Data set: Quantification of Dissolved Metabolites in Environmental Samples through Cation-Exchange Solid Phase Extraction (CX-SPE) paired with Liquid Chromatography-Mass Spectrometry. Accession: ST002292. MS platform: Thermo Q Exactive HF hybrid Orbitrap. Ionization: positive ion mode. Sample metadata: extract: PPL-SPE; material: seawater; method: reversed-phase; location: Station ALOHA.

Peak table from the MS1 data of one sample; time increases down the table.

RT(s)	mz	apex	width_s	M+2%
59	211.071	8.2e4	4	-
59	127.087	7.3e4	2	-
60	188.092	4.3e5	3	-
60	185.165	2.4e5	2	-
60	272.124	1.9e5	8	-
60	192.102	1.9e5	4	-
60	195.959	1.7e5	29	-
60	292.139	1.5e5	4	-
60	298.165	1.1e5	7	-
60	233.150	9.4e4	1	-
60	320.170	8.6e4	3	-
60	401.119	7.2e4	2	-
60	291.155	2.6e5	3	-
60	229.155	1.4e5	3	-
60	192.123	1.1e5	2	-
60	350.144	9.9e4	15	-
60	275.160	7.9e4	2	-
60	122.060	4.0e5	25	-
60	270.191	3.2e5	2	-
60	146.060	2.0e5	3	-
60	211.108	2.0e5	7	-
60	200.164	1.5e5	2	-
60	183.113	1.2e5	6	-
60	192.976	1.0e5	19	-
60	308.171	9.8e4	2	-
60	368.145	8.2e4	8	-
60	342.130	7.5e4	3	-
61	166.086	3.6e5	6	-
61	166.050	2.8e5	2	-
61	218.139	2.6e5	2	-
61	196.133	2.6e5	8	-
61	143.069	2.0e5	3	-
61	186.076	1.4e5	11	-
61	241.155	1.2e5	7	-
61	282.191	1.1e5	1	-
61	307.129	9.7e4	4	-
61	234.112	9.7e4	14	-
61	312.155	9.4e4	4	-
61	413.119	9.3e4	20	-
61	292.175	8.7e4	3	-
